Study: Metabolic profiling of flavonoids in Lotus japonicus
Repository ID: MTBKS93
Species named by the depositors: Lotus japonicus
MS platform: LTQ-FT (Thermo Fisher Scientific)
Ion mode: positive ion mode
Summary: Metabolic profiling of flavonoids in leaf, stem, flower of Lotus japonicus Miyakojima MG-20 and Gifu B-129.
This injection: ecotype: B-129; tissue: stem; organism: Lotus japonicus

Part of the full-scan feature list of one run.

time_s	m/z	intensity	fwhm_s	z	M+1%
2094	566.2840	8.1e4	8	1	25
2094	571.2393	7.8e4	10	1	29
2094	769.2810	4.2e4	10	1	33
2094	492.2464	3.3e4	17	-	-
2094	751.2702	2.7e4	9	-	-
2094	786.3081	2.6e4	9	1	43
2095	425.0947	5.8e4	11	-	-
2095	274.6303	2.1e4	9	-	-
2096	547.1663	8.3e4	9	1	18
2096	525.1843	7.1e4	9	1	22
2096	284.2079	3.7e4	8	-	-
2096	567.2680	3.0e4	9	-	-
2096	497.2019	2.4e4	17	-	-
2097	252.2180	9.9e4	21	-	-
2097	769.2598	5.0e4	11	1	42
2097	376.0342	3.1e4	30	-	-
2097	809.2531	3.1e4	12	1	50
2097	507.1735	2.6e4	7	-	-
2097	457.2092	2.4e4	10	-	-
2097	274.6289	2.2e4	10	-	-
2098	584.2946	1.4e5	10	1	26
2098	539.2363	1.4e5	8	1	24
2098	556.2631	8.5e4	8	1	24
2098	589.2501	7.8e4	10	1	28
2098	521.2256	5.9e4	9	1	25
2098	804.2974	4.8e4	12	1	39
2099	561.2185	7.1e4	9	1	26
2099	339.0937	2.4e4	10	-	-
2100	911.2881	2.1e4	12	1	46
2101	526.2210	3.3e4	9	1	32
2101	482.2256	2.1e4	8	-	-
2103	297.0980	8.2e4	4	-	-
2103	378.0312	3.0e4	16	-	-
2105	655.2020	2.4e4	9	-	-
2105	250.2104	5.4e4	6	-	-
2105	934.2884	2.4e4	7	1	36
2106	297.0981	1.2e5	4	1	13
2106	830.2767	1.1e5	9	1	38
2106	835.2323	6.3e4	8	1	36
2107	797.2573	2.4e4	7	1	51
2108	305.1584	2.7e4	27	-	-
2108	300.2029	2.5e4	14	-	-
2109	250.2104	5.5e4	14	-	-
2110	845.2769	4.4e4	10	1	36
2110	862.3036	2.3e4	10	1	71
2111	811.9244	2.4e4	136	-	-
2112	1152.5605	2.1e4	35	-	-
2113	805.2212	8.1e4	9	1	35
2114	800.2658	1.3e5	9	1	39
2116	934.2874	2.2e4	9	1	47
2117	284.2079	3.6e4	33	-	-
2117	350.1461	3.4e4	10	-	-
2117	565.1583	3.0e4	8	-	-
2118	683.2963	4.1e4	12	1	36
2118	547.2413	3.8e4	8	1	25
2119	1003.3363	2.7e4	12	1	57
2120	321.1459	3.6e4	9	-	-
2121	1151.5573	3.8e4	37	-	-
2123	252.2179	9.3e4	11	-	-
2124	621.1823	3.2e4	8	-	-
2126	535.2776	1.1e5	8	1	28
2126	557.2597	5.6e4	8	1	25
2126	517.2669	4.6e4	8	1	26
2126	483.2460	2.2e4	7	-	-
2127	552.3042	7.6e4	8	1	27
2128	305.1583	2.3e4	5	-	-
2130	272.1925	6.8e4	13	-	-
2130	577.2307	3.0e4	7	1	38
2130	660.3109	2.9e4	9	1	33
2130	393.2137	2.4e4	7	-	-
2131	625.2738	4.7e4	8	-	-
2131	665.2663	2.3e4	8	-	-
2132	538.2311	1.3e5	9	1	31
2132	543.1864	8.2e4	9	1	30
2133	250.2104	6.0e4	20	-	-
2133	510.1818	5.5e4	8	1	30
2133	378.0312	2.4e4	31	-	-
2133	251.5974	2.2e4	8	-	-
2133	252.2180	1.0e5	9	-	-
2133	605.1898	3.4e4	11	-	-
2133	681.1518	2.7e4	9	1	27
2133	375.1495	2.6e4	6	-	-
2134	703.1524	4.1e4	9	1	28
2134	271.1860	2.9e4	17	-	-
2134	894.3458	2.9e4	8	1	57
2134	899.3013	2.7e4	7	-	-
2134	300.2029	2.2e4	22	-	-
2135	640.2274	2.4e4	13	-	-
2136	1124.6904	8.7e4	137	-	-
2136	635.2008	5.3e4	10	1	36
2136	653.2114	2.6e4	7	1	37
2137	595.1690	9.4e4	10	1	29
2137	339.1089	5.5e4	10	1	16
2137	460.0603	4.7e4	12	1	22
2137	670.2380	4.0e4	11	1	33
2138	713.2331	5.5e4	8	1	34
2138	730.2596	4.7e4	8	1	44
2138	376.0342	2.8e4	34	-	-
2138	675.1935	2.7e4	12	-	-
2138	452.0661	2.6e4	11	-	-
